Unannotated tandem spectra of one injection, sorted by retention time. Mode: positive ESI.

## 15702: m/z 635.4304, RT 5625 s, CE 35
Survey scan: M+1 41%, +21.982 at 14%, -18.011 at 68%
209.145=12.55
217.124=21.56
220.985=11.44
266.096=8.98
271.336=9.25
287.335=10.71
309.337=48.80
363.231=9.90
402.156=12.45
407.298=17.48
421.144=14.89
423.145=18.25
435.213=12.68
447.410=12.98
461.499=9.12
472.373=9.01
473.413=10.02
475.198=12.93
476.710=12.23
491.170=12.27
493.414=11.54
503.345=33.42
513.500=11.76
519.272=17.96
533.405=17.27
547.299=18.76
549.969=23.97
561.293=12.42
575.327=9.99
576.133=10.00
577.357=23.94
591.398=10.69
599.681=17.55
603.709=10.64
617.298=100.00
618.328=12.89

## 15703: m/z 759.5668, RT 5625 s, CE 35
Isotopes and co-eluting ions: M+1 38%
288.213=35.40
313.205=47.36
343.181=31.23
355.269=24.35
365.263=27.34
374.330=34.35
403.422=52.64
436.085=31.18
453.432=22.89
455.144=50.15
470.812=26.66
473.485=42.53
497.563=31.57
509.490=64.99
519.481=37.96
527.087=24.35
536.237=44.09
548.420=43.77
555.192=43.09
561.431=54.83
572.925=33.72
575.647=42.58
597.364=37.08
615.430=30.37
617.585=29.10
619.344=32.50
624.547=31.79
633.376=31.81
654.784=27.34
678.477=28.96
699.921=34.77
705.702=39.97
715.748=39.06
724.265=27.34
741.327=100.00
741.961=50.68

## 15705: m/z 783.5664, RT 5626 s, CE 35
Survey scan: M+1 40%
368.737=8.51
384.188=17.98
403.237=35.40
438.154=12.98
442.014=9.10
443.367=10.32
473.276=10.36
493.397=17.90
503.287=100.00
507.469=16.04
509.159=14.70
521.367=72.90
553.316=7.51
563.088=10.00
567.360=8.42
579.419=8.50
593.258=10.33
595.372=15.27
599.356=13.15
609.088=7.94
613.365=8.08
619.621=22.36
620.595=6.96
621.553=25.02
650.841=11.24
651.625=7.35
680.113=10.06
695.617=18.79
711.268=8.26
719.453=13.35
721.261=8.13
732.260=24.55
736.771=10.16
747.308=11.23
750.518=11.07
765.258=37.45

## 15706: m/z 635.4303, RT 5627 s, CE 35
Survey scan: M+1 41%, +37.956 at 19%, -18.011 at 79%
277.246=10.19
288.246=21.06
309.313=19.84
371.067=15.88
375.348=14.32
379.209=26.88
384.475=13.66
403.306=15.94
405.405=24.96
441.078=10.67
447.415=23.83
448.377=14.09
449.513=10.33
455.371=15.37
463.238=11.22
467.273=17.96
482.902=9.56
491.284=19.78
495.157=16.66
521.280=9.26
524.300=25.81
527.501=14.50
533.295=9.55
535.374=21.06
541.021=15.91
543.159=16.25
545.527=11.46
561.380=45.61
563.905=11.80
571.262=10.11
577.405=66.94
586.568=13.99
599.447=51.03
601.099=10.66
616.922=37.23
617.581=100.00

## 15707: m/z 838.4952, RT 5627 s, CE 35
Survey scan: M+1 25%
264.252=16.11
267.299=43.36
311.084=18.73
313.292=100.00
429.377=79.54
439.005=18.74
458.168=26.44
460.200=28.52
466.386=41.55
471.230=17.19
510.447=62.01
527.675=27.91
529.369=14.78
540.289=34.72
541.248=91.94
558.563=31.84
565.004=14.79
575.566=29.49
577.585=79.20
591.451=18.70
592.564=70.41
612.792=23.21
641.051=25.81
662.029=29.20
666.088=39.28
674.475=28.44
678.581=14.87
692.756=14.87
700.994=10.92
735.254=44.48
749.417=20.59
778.263=57.28
802.203=43.46
803.548=21.30
820.190=62.30
821.644=48.49

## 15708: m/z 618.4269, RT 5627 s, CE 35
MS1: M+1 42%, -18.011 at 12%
211.241=16.19
221.011=20.00
233.134=19.04
249.085=13.22
267.740=13.02
272.291=15.23
275.055=15.25
283.173=18.85
284.118=14.54
291.297=20.58
298.273=14.66
323.065=18.87
330.405=23.16
352.376=16.04
361.444=12.23
373.819=14.14
384.368=14.31
399.662=11.93
411.337=16.70
415.465=18.93
427.258=39.45
430.306=13.75
435.228=13.51
477.237=13.12
491.471=20.87
503.533=15.04
540.279=12.56
550.321=13.15
557.407=16.55
559.546=23.62
561.308=15.66
565.407=19.43
573.369=14.27
583.314=100.00
600.868=41.97
601.538=77.39

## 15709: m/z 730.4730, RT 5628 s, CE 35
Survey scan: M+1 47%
406.230=5.37
445.349=7.32
452.104=4.66
475.679=10.88
483.474=5.37
501.438=61.96
515.350=12.34
531.447=4.38
533.380=74.80
575.609=5.97
585.867=5.71
591.612=4.66
593.243=5.31
645.419=12.25
659.634=8.48
662.676=6.95
663.516=17.16
677.442=100.00
687.322=5.40
694.187=12.48
695.317=44.51
712.011=16.26

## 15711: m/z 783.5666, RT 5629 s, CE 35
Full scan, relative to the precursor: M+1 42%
220.242=10.11
233.070=8.80
311.253=7.16
397.286=11.90
403.215=57.37
423.150=11.76
437.352=10.41
441.453=5.54
449.228=10.77
503.357=100.00
509.515=6.27
517.400=11.39
521.452=90.82
551.663=6.27
559.620=11.45
570.147=5.94
576.260=11.36
577.219=8.17
591.195=12.96
593.235=8.81
595.444=5.90
599.701=13.12
611.219=6.62
613.271=9.33
621.370=20.54
652.579=7.95
670.945=11.11
677.273=7.35
693.305=11.86
699.477=5.54
711.329=11.61
722.001=11.80
731.114=8.07
751.347=9.23
765.424=81.35
766.795=11.49

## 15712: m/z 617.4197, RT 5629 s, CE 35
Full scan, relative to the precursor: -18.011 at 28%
182.014=5.48
193.216=5.15
207.128=4.52
209.058=9.06
224.997=5.47
240.919=5.36
275.257=6.48
305.265=7.39
311.266=7.72
336.133=4.93
336.900=4.79
355.411=6.29
377.365=7.47
391.320=5.91
407.377=4.92
411.196=4.37
427.257=10.20
431.258=9.43
437.183=5.55
443.051=4.77
445.441=5.06
449.468=4.22
457.371=4.73
499.553=6.23
501.313=5.73
513.384=4.07
523.407=4.43
525.320=15.81
555.420=4.92
557.350=10.82
559.392=12.81
573.413=6.98
581.576=7.90
582.253=4.82
599.410=100.00
600.421=6.09

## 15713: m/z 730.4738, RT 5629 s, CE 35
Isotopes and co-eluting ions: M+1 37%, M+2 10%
301.029=5.65
475.162=5.02
483.438=5.14
501.495=32.74
515.549=4.14
519.046=5.00
533.423=100.00
626.395=6.45
627.580=12.98
645.444=7.32
663.319=10.53
677.314=63.09
694.700=36.04
695.396=8.80
711.810=7.14
712.851=6.99

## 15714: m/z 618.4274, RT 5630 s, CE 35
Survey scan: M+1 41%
221.097=15.01
225.064=16.16
232.999=12.82
236.956=11.05
240.123=9.24
245.185=9.71
246.131=9.53
248.235=24.56
262.175=11.81
284.972=9.77
292.330=11.10
310.887=22.61
337.353=12.32
365.216=21.75
369.344=9.62
370.177=9.49
371.332=9.49
375.426=17.87
383.369=11.03
384.334=37.67
393.194=12.96
400.459=12.92
411.318=17.96
427.115=22.95
429.355=22.95
439.307=13.56
464.255=10.63
477.572=13.24
491.187=15.28
559.285=19.67
561.475=11.62
568.213=14.50
577.440=13.11
583.449=68.95
600.685=21.34
601.510=100.00

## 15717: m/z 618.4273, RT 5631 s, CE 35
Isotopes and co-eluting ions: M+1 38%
190.210=9.52
209.214=11.22
221.057=9.68
222.185=14.66
225.055=11.76
226.234=8.87
233.048=20.52
234.266=8.64
239.239=11.35
273.180=10.62
276.159=8.41
293.265=11.98
309.023=8.77
327.138=14.86
363.354=8.39
364.238=24.38
365.410=9.97
383.188=9.80
384.141=12.74
410.474=9.83
415.406=18.66
476.558=16.06
477.388=9.30
491.478=10.98
514.676=8.53
521.497=16.37
531.421=15.03
545.239=9.57
557.330=13.59
565.359=22.72
568.458=20.62
575.402=11.65
582.827=9.42
583.494=64.70
600.748=9.25
601.523=100.00

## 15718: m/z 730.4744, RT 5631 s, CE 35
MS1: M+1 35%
307.153=4.42
475.469=5.30
501.441=78.96
515.274=4.39
532.831=35.47
533.460=94.48
598.311=6.96
659.664=6.11
663.235=14.43
666.376=4.19
676.745=15.26
677.460=100.00
694.936=72.61
695.539=4.78

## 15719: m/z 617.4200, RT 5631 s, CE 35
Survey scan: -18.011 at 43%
196.954=5.60
220.971=4.31
224.975=4.73
233.226=5.42
240.068=4.35
247.235=9.23
273.310=4.14
277.069=4.86
287.342=4.71
307.097=8.34
327.360=4.10
351.230=4.13
364.195=4.61
365.442=4.34
376.908=4.89
383.404=6.57
407.261=5.78
409.241=8.32
411.183=4.61
413.304=9.48
431.296=19.15
487.539=5.43
508.457=5.07
511.128=4.65
517.610=8.47
525.087=4.90
541.466=4.69
543.569=4.32
557.545=12.87
573.507=5.93
581.353=14.95
589.417=4.50
598.784=14.65
599.397=100.00

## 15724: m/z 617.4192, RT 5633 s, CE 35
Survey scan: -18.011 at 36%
181.153=4.07
209.050=6.90
221.114=5.96
233.245=6.82
236.896=4.05
255.106=5.87
257.708=4.63
287.346=4.53
301.156=8.94
311.281=4.31
377.307=12.16
381.156=5.97
409.274=15.58
413.314=4.10
427.140=13.92
431.345=29.81
439.326=5.07
455.251=4.54
467.369=4.87
483.268=6.11
485.416=5.05
523.408=5.83
525.469=4.15
529.594=5.62
537.440=4.75
541.415=5.98
543.299=5.25
559.407=10.70
566.307=4.21
573.197=7.96
581.429=21.11
599.401=100.00

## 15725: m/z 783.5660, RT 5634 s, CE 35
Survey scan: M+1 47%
362.129=13.83
411.284=40.45
413.365=16.13
456.944=12.76
500.873=30.49
510.661=27.49
521.436=14.23
533.757=14.97
540.251=17.88
545.394=19.65
556.717=18.36
563.340=27.12
569.249=16.15
580.283=30.15
581.466=22.23
595.659=31.64
601.423=14.62
605.264=34.25
607.391=25.88
613.576=48.36
619.099=31.91
621.401=13.00
623.613=100.00
643.643=21.19
655.829=23.84
671.116=13.43
672.899=12.34
691.599=13.85
701.348=26.76
710.983=17.77
711.645=17.60
725.099=24.28
739.383=12.87
741.373=54.69
767.298=52.20
768.424=42.16

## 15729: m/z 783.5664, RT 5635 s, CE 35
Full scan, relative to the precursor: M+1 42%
252.101=12.09
259.240=26.03
321.374=27.76
395.319=12.51
397.077=27.34
410.175=19.53
420.981=11.16
422.365=12.51
455.182=14.27
495.769=13.38
503.469=53.76
504.804=42.31
521.204=100.00
522.495=73.68
525.288=27.22
528.190=14.26
544.144=13.44
592.262=43.90
594.733=35.82
602.074=11.63
604.648=46.12
618.188=12.51
620.343=15.76
659.513=12.52
680.281=21.25
696.029=19.32
712.180=12.05
720.484=9.88
722.420=13.06
723.331=28.78
725.384=15.15
735.113=48.97
748.143=13.38
755.007=10.84
766.793=28.44
775.378=13.35

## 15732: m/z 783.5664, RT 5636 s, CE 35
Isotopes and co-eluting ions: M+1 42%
267.151=38.82
291.333=47.36
351.319=35.30
365.254=60.30
367.428=31.37
368.144=31.03
383.166=70.02
396.439=27.98
420.432=46.61
481.314=39.84
503.345=38.72
541.575=51.86
542.977=31.91
545.197=27.39
563.198=26.73
564.632=26.66
567.190=24.84
581.529=24.84
595.298=62.55
597.335=48.93
603.445=38.55
611.421=24.24
623.427=81.84
637.429=37.38
641.646=26.59
655.543=100.00
661.868=31.08
664.460=37.26
697.219=29.22
715.088=26.76
722.758=29.22
725.641=31.03
727.730=27.29
739.664=65.92
749.609=50.54
767.429=58.94

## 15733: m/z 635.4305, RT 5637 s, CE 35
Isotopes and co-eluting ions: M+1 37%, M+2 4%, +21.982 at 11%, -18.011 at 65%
189.240=18.73
243.814=19.41
265.184=16.99
288.357=15.81
310.356=33.11
317.062=33.89
324.030=15.83
336.154=25.51
390.035=33.91
402.068=19.52
413.250=39.26
414.472=36.45
421.672=40.14
446.309=39.04
448.010=16.43
449.454=16.42
453.395=28.52
459.114=43.43
461.394=43.48
505.237=25.22
521.432=60.79
523.606=24.48
546.975=26.76
550.085=20.80
562.159=16.50
562.856=34.18
568.306=40.09
577.324=38.11
578.392=22.17
579.039=21.56
590.303=22.16
600.089=59.13
601.115=100.00
617.254=16.06
618.345=80.22
619.159=61.77

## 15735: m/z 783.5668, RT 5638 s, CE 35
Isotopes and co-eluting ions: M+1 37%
249.127=11.89
293.240=9.99
371.089=14.28
374.057=21.81
398.002=9.97
404.256=39.28
406.439=11.93
460.073=26.76
470.277=34.03
476.404=20.76
497.241=18.74
503.525=52.25
504.385=100.00
519.343=32.37
521.397=93.12
522.529=70.90
545.550=10.92
554.822=36.47
576.455=33.74
594.533=10.96
611.368=10.96
612.039=14.26
618.199=17.20
621.318=17.43
624.042=21.04
695.501=24.33
720.980=30.20
721.913=28.93
723.509=18.23
731.549=21.06
738.192=10.96
739.053=15.80
740.504=16.56
750.265=34.86
766.420=79.54
767.150=73.34

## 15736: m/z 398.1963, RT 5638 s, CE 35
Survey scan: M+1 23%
135.083=68.07
156.909=19.64
174.900=14.20
179.025=11.58
198.178=8.47
208.860=9.59
238.934=26.37
253.220=8.59
254.245=6.59
254.862=20.62
257.806=16.80
260.033=8.58
267.235=14.16
268.072=11.08
270.006=6.61
271.985=22.45
281.695=6.60
290.168=9.38
300.027=8.11
301.154=23.79
320.092=12.94
320.887=6.98
335.128=20.07
340.349=13.39
342.224=14.84
343.177=5.12
354.056=16.81
362.158=33.62
363.138=22.74
364.166=10.58
366.153=4.61
369.950=24.71
371.207=15.75
380.337=100.00
381.044=21.45
383.151=5.11

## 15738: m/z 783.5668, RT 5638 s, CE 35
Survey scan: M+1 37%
253.117=16.96
286.996=29.54
297.119=19.70
349.091=13.90
351.341=15.52
367.393=13.04
419.092=13.90
423.175=24.00
432.200=14.65
434.290=17.75
444.206=12.70
485.760=24.00
507.495=17.40
529.340=28.34
533.474=24.00
537.360=23.23
569.341=12.71
575.301=18.14
577.347=31.35
583.485=29.37
589.703=23.96
593.367=17.71
595.117=42.55
605.409=31.47
613.603=16.19
621.450=13.83
623.410=78.08
643.281=24.52
683.848=25.20
694.426=13.18
705.659=21.94
707.540=40.48
709.474=24.27
727.719=21.96
749.336=17.16
767.677=100.00

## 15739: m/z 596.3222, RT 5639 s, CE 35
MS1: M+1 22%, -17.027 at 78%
254.141=7.93
261.206=8.04
269.067=11.50
273.795=4.14
294.288=12.26
298.780=8.67
301.062=14.75
302.007=17.79
309.352=7.46
340.366=7.32
404.385=4.73
405.493=6.73
411.435=5.09
415.289=18.13
416.657=5.22
422.236=15.47
428.062=8.96
433.159=4.31
434.364=7.08
438.655=6.12
461.257=12.05
463.954=14.31
466.302=4.22
467.451=6.12
496.511=6.24
513.396=7.26
536.473=5.77
538.660=9.09
547.323=6.12
549.717=10.77
550.974=10.96
564.454=27.00
577.240=11.18
578.230=100.00
579.030=39.31
580.770=17.77

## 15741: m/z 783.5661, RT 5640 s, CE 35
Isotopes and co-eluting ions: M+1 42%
307.710=8.58
309.283=4.58
339.262=7.76
353.204=13.04
381.141=12.61
427.983=13.98
436.135=20.09
450.048=8.14
453.274=6.13
455.498=7.71
459.780=7.27
467.559=21.81
483.758=6.82
503.195=100.00
504.387=39.94
508.829=18.20
520.230=10.57
521.562=37.99
522.526=24.87
545.854=5.48
572.221=7.26
585.781=7.26
594.350=7.26
598.235=4.17
636.508=11.11
645.090=6.70
657.564=6.37
660.174=7.71
683.378=18.58
693.301=11.19
713.414=14.65
737.660=10.60
745.039=4.58
748.983=8.60
766.555=12.79
767.553=40.67

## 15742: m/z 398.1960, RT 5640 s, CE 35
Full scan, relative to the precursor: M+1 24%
129.052=14.37
135.094=32.30
156.063=6.00
161.072=7.16
170.160=19.95
191.186=13.57
217.147=10.46
224.926=22.38
229.006=8.04
243.125=22.08
246.218=6.16
247.057=9.69
253.238=11.19
256.100=7.77
261.086=5.14
263.037=5.96
285.343=7.13
286.127=9.76
290.276=6.42
295.298=7.10
298.280=18.73
309.191=9.56
310.186=21.13
312.335=9.41
318.257=5.08
319.203=15.17
340.233=12.70
342.211=7.75
343.979=7.76
349.052=9.75
362.290=9.55
370.405=28.27
379.307=58.94
380.367=100.00
381.332=18.54
388.757=8.88

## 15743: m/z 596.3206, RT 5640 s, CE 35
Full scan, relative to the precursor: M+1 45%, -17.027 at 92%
199.036=16.55
209.021=15.08
224.984=10.35
237.090=11.21
267.331=12.48
306.970=10.90
314.961=28.17
329.129=23.66
337.202=22.58
338.371=10.58
340.374=25.44
345.320=12.10
362.055=11.73
364.010=14.88
364.663=18.59
377.140=12.70
403.490=11.51
409.372=21.86
421.976=16.03
438.254=15.19
447.440=10.91
464.547=11.77
476.437=76.81
494.572=12.10
498.234=10.07
524.142=12.35
529.333=10.30
530.134=15.77
546.250=19.18
551.730=20.03
554.725=13.00
560.031=15.97
568.913=13.73
577.230=23.44
578.294=100.00
580.102=25.49

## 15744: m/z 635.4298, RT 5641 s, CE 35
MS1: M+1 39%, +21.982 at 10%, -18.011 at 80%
178.866=4.22
191.226=18.85
216.925=6.81
235.016=18.91
277.139=4.57
288.128=8.35
295.967=5.49
341.201=18.29
345.356=4.24
354.206=6.63
358.984=6.32
374.308=5.50
380.325=5.72
405.146=4.56
406.430=7.68
408.889=7.47
413.267=5.27
423.292=9.05
429.169=6.30
432.529=5.77
439.238=4.92
449.159=6.95
476.440=6.09
493.266=10.10
506.216=5.95
515.209=12.78
518.469=11.98
529.481=11.61
562.450=14.15
574.371=18.19
587.466=6.29
602.104=10.43
618.366=100.00
619.212=25.17

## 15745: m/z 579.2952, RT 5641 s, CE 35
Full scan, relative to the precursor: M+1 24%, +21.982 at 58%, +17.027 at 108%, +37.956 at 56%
177.214=13.17
193.229=19.26
197.032=27.27
206.164=12.71
207.012=12.27
246.991=11.07
297.173=14.00
310.182=12.12
357.260=14.31
363.329=18.91
377.300=14.04
379.283=14.56
387.133=17.69
395.354=30.71
415.318=19.09
419.461=19.26
445.291=11.68
459.215=17.57
461.349=16.55
463.751=14.87
468.381=14.27
475.504=24.54
491.493=32.03
495.597=13.26
505.359=33.33
517.329=13.95
519.333=62.94
521.383=39.45
525.139=16.85
532.485=20.86
533.452=25.76
535.430=36.45
543.193=11.58
559.735=23.23
561.102=100.00
562.620=41.89

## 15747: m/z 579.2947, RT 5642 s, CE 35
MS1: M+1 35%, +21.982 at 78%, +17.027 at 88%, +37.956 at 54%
176.941=14.77
190.861=9.39
209.104=17.24
271.085=11.93
311.256=12.99
313.180=10.46
321.266=9.64
353.323=17.79
355.056=13.12
363.186=14.72
365.363=9.63
385.268=12.15
387.222=17.54
395.274=13.94
411.213=34.81
417.109=23.35
439.419=11.65
446.058=14.86
449.383=20.51
461.691=20.07
463.376=15.04
465.382=18.19
479.216=15.83
489.254=13.15
493.205=10.60
497.590=16.47
499.690=9.16
519.133=52.93
519.984=35.79
521.401=34.03
531.680=9.03
533.407=9.16
543.311=12.77
547.207=8.87
560.292=46.24
561.240=100.00

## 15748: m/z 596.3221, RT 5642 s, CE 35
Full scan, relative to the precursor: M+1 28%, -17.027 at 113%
167.208=19.46
241.304=18.60
265.116=23.94
267.156=18.75
269.337=26.37
289.062=19.98
301.135=96.92
312.710=23.91
343.391=21.78
365.400=43.77
401.492=30.25
408.108=21.78
412.406=29.74
434.171=46.07
435.389=20.35
446.267=28.69
463.325=28.44
464.263=40.28
510.539=15.98
511.232=16.94
519.510=16.43
522.270=46.53
528.207=64.99
529.546=40.43
538.298=34.16
539.164=28.00
542.872=24.00
550.361=20.42
551.809=18.57
561.315=29.35
564.442=22.23
566.455=16.78
567.125=16.38
577.620=77.69
578.273=100.00
579.304=91.99

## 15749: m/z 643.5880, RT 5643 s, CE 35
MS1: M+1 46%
287.004=12.60
323.046=11.40
331.208=25.12
335.394=30.13
348.099=17.61
365.254=12.20
369.407=14.92
380.799=11.16
391.658=12.08
395.449=13.21
415.156=18.53
436.385=23.66
439.890=11.38
441.006=23.19
443.516=15.25
463.529=11.52
477.726=11.18
495.261=15.59
502.943=11.79
509.487=25.22
541.115=19.76
553.163=16.80
557.352=13.48
571.635=12.94
572.580=15.49
573.325=28.03
583.289=14.43
585.549=25.49
587.305=22.99
593.295=26.66
595.286=11.70
607.379=18.24
610.624=17.43
615.939=42.21
625.361=100.00
626.643=11.44

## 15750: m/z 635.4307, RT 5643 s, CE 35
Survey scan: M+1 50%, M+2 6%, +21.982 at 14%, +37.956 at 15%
178.153=33.30
186.973=58.84
193.810=20.80
278.719=33.54
281.185=24.23
296.325=22.14
309.376=46.29
343.421=28.42
353.711=46.97
390.657=66.16
423.255=24.78
425.332=30.10
427.460=64.50
438.414=25.37
442.128=22.40
453.529=32.76
457.216=20.75
494.276=33.91
520.545=34.99
535.359=21.36
536.220=23.07
546.438=54.44
548.226=31.52
556.206=46.58
564.382=23.03
565.595=23.63
576.522=70.70
581.978=45.53
586.305=23.55
587.290=32.59
591.454=33.81
592.429=28.17
600.695=100.00
611.307=34.13
618.106=92.53
619.068=53.47

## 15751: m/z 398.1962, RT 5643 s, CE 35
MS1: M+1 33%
135.065=20.06
181.939=18.01
203.184=16.92
209.790=11.88
213.905=18.10
216.843=10.08
229.180=47.00
236.183=22.47
238.151=35.74
243.240=15.77
246.940=30.96
264.181=22.47
266.320=26.88
267.922=12.76
269.130=31.79
282.182=16.92
283.286=42.92
286.086=15.15
290.748=25.42
294.310=11.38
299.999=59.18
302.938=22.66
311.144=20.24
313.199=11.37
314.112=12.48
322.973=19.13
331.111=19.13
338.284=61.57
339.391=15.81
351.314=20.24
352.358=77.34
363.056=13.60
369.368=25.76
379.298=100.00
381.719=53.03
383.249=37.84

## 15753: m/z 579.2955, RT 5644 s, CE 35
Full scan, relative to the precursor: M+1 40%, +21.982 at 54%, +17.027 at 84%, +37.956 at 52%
183.097=8.88
189.212=7.98
191.079=9.06
265.328=11.47
277.064=14.92
283.161=10.71
294.988=18.81
309.228=14.69
313.108=13.89
321.324=19.64
323.190=11.05
327.249=18.07
336.316=14.09
351.322=13.61
367.112=9.47
369.377=8.86
375.208=7.68
381.375=7.68
397.246=7.56
411.088=14.94
424.068=10.20
433.754=9.66
443.055=11.13
447.373=11.98
449.514=8.81
461.896=11.36
465.314=10.67
475.114=12.56
507.435=7.84
519.565=12.50
526.488=11.87
533.165=12.20
535.195=21.88
543.528=10.56
560.450=35.50
561.506=100.00

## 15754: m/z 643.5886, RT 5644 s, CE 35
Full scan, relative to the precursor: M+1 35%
221.111=12.19
251.206=23.33
253.070=22.86
263.146=10.50
308.777=16.08
323.159=27.37
329.180=18.27
336.333=21.14
338.976=15.95
343.120=10.20
356.118=16.87
365.069=10.93
369.309=9.70
383.181=10.22
409.427=19.79
429.098=11.33
439.406=9.56
445.854=13.56
451.245=15.33
453.170=15.80
454.288=9.64
467.438=12.45
495.340=32.52
511.198=13.27
513.247=10.36
524.033=21.07
546.669=11.12
549.244=11.12
569.366=23.72
589.475=27.27
593.660=26.54
597.159=38.70
599.685=15.23
607.453=12.32
625.259=100.00
626.387=38.96

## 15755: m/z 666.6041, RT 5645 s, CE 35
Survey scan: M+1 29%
216.135=20.37
247.063=31.45
287.304=29.83
288.334=18.86
289.155=18.82
296.140=16.92
309.900=23.06
311.302=50.29
312.151=12.50
323.218=13.11
342.365=22.64
353.086=30.76
363.390=21.35
371.300=18.81
378.354=15.05
386.278=18.54
393.258=24.08
445.324=26.17
469.075=21.09
470.344=15.66
492.711=18.52
493.432=33.18
494.323=100.00
495.560=19.64
504.277=24.78
533.252=14.73
603.446=40.65
606.724=47.58
608.662=18.51
609.459=31.59
613.310=30.81
631.189=21.95
633.818=17.96
648.410=75.63
649.404=41.97
650.368=18.85

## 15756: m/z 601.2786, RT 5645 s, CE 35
255.135=4.86
323.158=16.08
367.247=23.49
379.274=12.19
380.206=5.01
393.042=7.14
411.312=100.00
412.219=4.36
421.379=7.93
529.324=13.06
542.806=4.00
557.345=11.51
558.332=45.31
559.458=4.24
583.416=14.05

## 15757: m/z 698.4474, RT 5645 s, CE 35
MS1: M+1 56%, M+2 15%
307.064=8.83
381.336=4.27
427.309=4.15
501.477=100.00
542.105=5.07
568.511=5.73
624.498=9.14
635.182=4.05
645.372=42.31
653.820=4.95
662.579=4.66
679.922=11.03

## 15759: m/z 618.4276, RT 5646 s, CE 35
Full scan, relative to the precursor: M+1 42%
207.089=15.15
220.195=8.53
221.216=31.30
223.147=8.62
225.187=19.48
233.189=20.50
237.219=8.12
249.080=11.39
255.207=16.91
259.267=9.66
263.041=10.76
271.086=9.50
285.125=12.00
286.199=8.85
303.159=13.70
322.270=10.20
337.361=9.00
365.370=10.49
382.097=9.91
383.324=16.14
391.255=10.91
397.238=12.95
401.314=12.09
414.330=19.21
457.463=7.84
490.318=15.70
493.375=9.11
508.339=11.08
524.804=8.40
559.698=7.73
564.546=13.37
567.527=9.95
582.424=100.00
599.533=10.15
600.287=76.76
601.023=14.64

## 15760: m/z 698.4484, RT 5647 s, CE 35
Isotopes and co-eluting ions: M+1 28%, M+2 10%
501.303=100.00
645.363=27.03
663.159=23.39
680.542=7.84

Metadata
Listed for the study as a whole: Petroselinum crispum, blank sample
Mass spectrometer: LTQ-FT (Thermo Fisher Scientific)
Sample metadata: organism: Petroselinum crispum; tissue: shoot; treatment: greenhouse grown, 15N labeled; cultivar: Paramount
Project: LC-MS analysis of parsley
Accession: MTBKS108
